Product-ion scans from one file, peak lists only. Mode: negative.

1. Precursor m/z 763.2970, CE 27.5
128.0341|100  249.0550|79  171.0766|31  127.0865|11  86.0233|11  120.0111|10  231.0448|9  513.2344|8  153.0657|6  99.0437|4  59.0123|4  101.0231|4  215.0668|4  57.0331|4

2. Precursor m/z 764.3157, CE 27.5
688.2996|100  670.2883|82  94.0284|63  279.1140|56  720.3264|49  120.0806|49  177.1022|43  147.0917|43  563.2527|39  138.0546|35  165.1027|30  658.2863|29  702.3163|25  660.3086|24

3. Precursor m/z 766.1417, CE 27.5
317.0126|100  493.0448|60  151.0025|31  165.0005|15  107.0125|10  273.0228|9  283.0245|7  766.1462|7  255.0312|5  65.0019|4  284.0324|4  257.0455|3  83.0123|3  163.9926|3

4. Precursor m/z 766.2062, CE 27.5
294.0712|100  221.0544|37  328.0587|26  766.2045|22  181.0586|20  471.1274|19  150.0163|16  250.0816|13  128.0342|12  276.0593|6  175.0477|6  100.0390|6  121.0282|6  219.0377|5

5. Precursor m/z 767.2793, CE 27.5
677.2831|100  645.2573|76  134.0600|52  152.0708|50  88.9865|39  279.1145|38  627.2452|36  659.2756|35  520.2076|27  94.0283|24  122.0599|23  138.0550|20  120.0806|20  471.1783|16

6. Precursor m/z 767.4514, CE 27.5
739.1519|100  712.7383|97  277.9425|92  155.9615|88

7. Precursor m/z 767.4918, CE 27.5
88.9866|100  60.9917|12  89.0230|12  87.0074|4  88.0026|4  677.4980|2  88.0389|2  88.9663|1  678.4978|1

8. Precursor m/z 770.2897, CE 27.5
675.2677|100  707.2932|65  657.2593|37  152.0710|36  319.1304|31  134.0598|31  122.0600|21  550.2215|20  94.0285|19  293.0940|19  337.0838|17  96.9587|16  689.2829|14  295.1108|13

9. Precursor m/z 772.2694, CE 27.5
552.1998|100  295.1086|39  520.1724|35  120.0440|23  188.0718|17  522.1869|16  293.0929|15  502.1618|14  446.1720|13  307.1089|12  253.0989|12  534.1912|12  138.0547|11  150.0556|11

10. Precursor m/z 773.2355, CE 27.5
96.9587|100  79.9559|2  675.2658|1  96.9318|1  96.9820|1

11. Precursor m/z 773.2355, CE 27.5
96.9587|100  675.2728|2  79.9558|2  96.9838|2  643.2433|1

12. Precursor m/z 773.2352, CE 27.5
96.9587|100  675.2688|2  79.9559|2  643.2434|2  319.1310|1  96.9852|1  96.9358|1

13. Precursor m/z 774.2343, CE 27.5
272.0890|100  143.0451|57  128.0340|42  501.1375|23  254.0782|21  99.0550|14  210.0878|12  179.0455|10  74.0232|10  453.1339|10  225.0552|7  86.0232|6  146.0446|6  58.0284|5

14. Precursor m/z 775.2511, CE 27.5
96.9587|100  79.9558|2  677.2866|2  96.9832|1  152.0704|1

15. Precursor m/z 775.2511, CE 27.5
96.9587|100  79.9559|1  96.9341|1  152.0706|1  677.2842|1  715.2327|1

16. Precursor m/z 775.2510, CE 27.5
96.9587|100  79.9559|2  96.9351|1  677.2840|1  96.9859|1

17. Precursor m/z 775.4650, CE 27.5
96.9587|100  79.9559|2  78.9576|2  96.9831|1

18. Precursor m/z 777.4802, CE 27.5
293.2125|100  265.1811|73  253.0928|21  167.1068|12  195.1382|9  275.2015|7  223.1340|6  59.0124|5  247.1692|4  101.0229|4  89.0230|4  71.0125|3  195.1023|3  294.2164|3

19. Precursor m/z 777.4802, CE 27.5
249.1859|100  309.2074|54  291.1968|26  253.0928|24  209.1544|13  197.1176|13  59.0124|11  277.2178|10  171.1021|9  251.1647|9  101.0229|7  273.1862|6  225.1503|6  89.0228|6

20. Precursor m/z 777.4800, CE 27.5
291.1968|100  309.2074|99  249.1859|90  253.0927|14  247.2064|9  59.0124|8  165.1276|7  71.0124|5  89.0230|5  101.0231|4  163.1118|4  223.1340|3  273.1861|3  179.1431|3

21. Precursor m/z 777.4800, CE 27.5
249.1858|100  59.0124|22  253.0933|5  255.2342|3  235.0842|2  390.8313|2  600.0959|2  250.1908|1  700.7245|1  141.8522|1  234.1707|1  61.9871|1  68.9007|1  71.9568|1

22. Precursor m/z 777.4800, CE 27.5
309.2073|100  249.1859|59  291.1967|44  545.2971|18  253.0928|10  59.0124|7  89.0230|5  777.4806|5  71.0125|5  527.2888|5  101.0230|4  165.1279|4  247.2066|4  273.1858|3

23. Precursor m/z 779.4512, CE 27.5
756.7227|100  270.1456|89  637.4644|87  380.0717|86  171.9525|77  163.9311|71

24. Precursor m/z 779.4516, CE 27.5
529.7048|100  151.3768|77  186.2382|74  71.1814|66  58.7782|65  87.7360|60

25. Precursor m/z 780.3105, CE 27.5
686.2836|100  704.2944|93  279.1143|87  94.0284|81  736.3208|68  120.0805|61  718.3096|52  674.2831|50  579.2437|48  163.0869|42  264.0897|41  291.1143|41  676.2973|40  133.0755|39

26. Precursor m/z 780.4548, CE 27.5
61.9869|100

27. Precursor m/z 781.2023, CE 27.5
96.9682|100  78.9576|37  439.0859|27  96.9927|1

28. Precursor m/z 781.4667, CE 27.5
550.8416|100  749.4501|93  746.2494|90  253.0456|82

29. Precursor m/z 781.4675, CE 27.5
253.2179|100  249.1875|57  59.0126|55  61.9870|35  96.9592|33  78.9579|26  92.9270|26  116.9717|20

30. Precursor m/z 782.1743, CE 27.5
310.0394|100  471.1293|23  782.1777|16  183.9926|14  128.0343|12  208.9877|11  294.6996|11  322.8091|10

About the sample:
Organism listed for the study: Marchantia polymorpha
Instrument: Q Exactive
Study: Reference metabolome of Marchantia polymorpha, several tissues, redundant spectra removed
